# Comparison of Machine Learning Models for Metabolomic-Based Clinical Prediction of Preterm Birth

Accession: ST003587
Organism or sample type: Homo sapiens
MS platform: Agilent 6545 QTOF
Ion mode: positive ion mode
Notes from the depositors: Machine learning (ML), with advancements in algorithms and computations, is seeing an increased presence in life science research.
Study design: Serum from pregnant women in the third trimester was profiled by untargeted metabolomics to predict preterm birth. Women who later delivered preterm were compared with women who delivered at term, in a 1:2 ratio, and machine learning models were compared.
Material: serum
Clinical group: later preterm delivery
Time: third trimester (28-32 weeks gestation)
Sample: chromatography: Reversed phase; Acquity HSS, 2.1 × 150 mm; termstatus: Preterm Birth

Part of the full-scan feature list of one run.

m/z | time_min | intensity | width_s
169.097 | 3.10 | 8.3e2 | 4
323.113 | 3.10 | 7.3e2 | 4
259.115 | 3.11 | 8.5e2 | 6
165.052 | 3.11 | 7.1e2 | 6
432.214 | 3.11 | 7.2e2 | 2
155.065 | 3.12 | 8.1e2 | 4
244.190 | 3.12 | 6.7e2 | 4
263.080 | 3.13 | 1.2e3 | 3
109.041 | 3.13 | 8.0e2 | 4
129.554 | 3.13 | 6.1e2 | 3
253.152 | 3.13 | 6.6e2 | 4
133.051 | 3.14 | 9.0e2 | 5
263.136 | 3.14 | 5.5e2 | 3
91.504 | 3.14 | 5.1e2 | 21
87.028 | 3.14 | 1.0e3 | 5
110.059 | 3.14 | 7.8e2 | 5
225.073 | 3.15 | 7.5e2 | 12
243.083 | 3.15 | 3.3e3 | 5
183.064 | 3.15 | 2.5e3 | 7
107.541 | 3.15 | 1.3e3 | 4
224.090 | 3.16 | 1.8e3 | 9
124.076 | 3.16 | 6.4e2 | 7
144.080 | 3.16 | 6.5e2 | 7
213.073 | 3.18 | 3.0e3 | 5
257.131 | 3.18 | 3.0e3 | 4
195.110 | 3.18 | 1.4e3 | 4
242.100 | 3.18 | 6.8e2 | 6
131.064 | 3.18 | 5.2e2 | 6
207.024 | 3.18 | 1.2e3 | 5
178.122 | 3.18 | 5.9e2 | 32
247.114 | 3.18 | 5.5e2 | 4
193.084 | 3.19 | 8.6e2 | 4
132.004 | 3.19 | 3.4e3 | 168
337.130 | 3.19 | 2.9e3 | 4
84.959 | 3.19 | 2.0e3 | 168
287.109 | 3.19 | 9.8e2 | 7
461.240 | 3.19 | 8.4e2 | 3
176.128 | 3.20 | 7.6e2 | 6
255.133 | 3.20 | 5.4e2 | 6
146.118 | 3.20 | 1.8e3 | 4
100.112 | 3.20 | 8.4e2 | 4
277.123 | 3.20 | 7.2e2 | 8
185.128 | 3.21 | 2.2e3 | 4
380.253 | 3.21 | 7.4e2 | 5
90.008 | 3.22 | 7.4e2 | 53
208.094 | 3.23 | 2.6e3 | 12
209.126 | 3.23 | 1.1e3 | 4
165.053 | 3.24 | 1.1e3 | 5
107.966 | 3.24 | 5.3e2 | 57
266.100 | 3.24 | 5.1e2 | 7
215.089 | 3.24 | 2.6e3 | 4
143.070 | 3.24 | 1.6e3 | 4
142.976 | 3.24 | 9.0e2 | 44
115.076 | 3.24 | 6.7e2 | 4
261.121 | 3.25 | 2.9e3 | 14
214.143 | 3.25 | 1.9e3 | 4
104.008 | 3.25 | 6.6e2 | 118
268.116 | 3.26 | 3.1e3 | 10
286.121 | 3.26 | 2.1e3 | 4
237.083 | 3.26 | 1.3e3 | 3
165.112 | 3.26 | 8.6e2 | 3
249.064 | 3.26 | 5.1e2 | 3
276.143 | 3.26 | 2.5e3 | 5
257.099 | 3.27 | 3.2e3 | 5
140.107 | 3.27 | 2.8e3 | 4
303.140 | 3.27 | 2.2e3 | 5
220.146 | 3.27 | 1.4e3 | 4
335.156 | 3.27 | 9.4e2 | 6
164.068 | 3.27 | 8.0e2 | 7
222.144 | 3.27 | 6.2e2 | 4
404.214 | 3.27 | 3.6e3 | 3
185.114 | 3.27 | 2.0e3 | 4
283.164 | 3.27 | 1.3e3 | 11
491.655 | 3.27 | 8.9e2 | 4
244.128 | 3.27 | 8.9e2 | 3
221.091 | 3.27 | 6.5e2 | 6
224.164 | 3.27 | 6.0e2 | 5
189.075 | 3.28 | 8.7e2 | 5
472.682 | 3.28 | 5.3e2 | 4
313.132 | 3.30 | 6.6e2 | 4
250.104 | 3.30 | 1.6e3 | 4
102.036 | 3.30 | 9.9e2 | 5
209.078 | 3.31 | 3.4e3 | 4
211.094 | 3.31 | 2.7e3 | 12
270.090 | 3.31 | 2.5e3 | 4
193.099 | 3.31 | 1.5e3 | 8
224.095 | 3.31 | 7.1e2 | 3
222.112 | 3.31 | 5.9e2 | 9
191.092 | 3.31 | 2.0e3 | 4
243.120 | 3.31 | 7.7e2 | 8
194.079 | 3.31 | 5.7e2 | 7
184.133 | 3.31 | 5.4e2 | 3
181.084 | 3.32 | 3.9e3 | 5
187.076 | 3.32 | 7.9e2 | 4
273.129 | 3.32 | 7.1e2 | 5
152.107 | 3.32 | 5.2e2 | 4
225.073 | 3.32 | 2.5e3 | 7
192.099 | 3.32 | 7.4e2 | 4
195.112 | 3.33 | 9.2e2 | 4
171.063 | 3.33 | 7.6e2 | 7
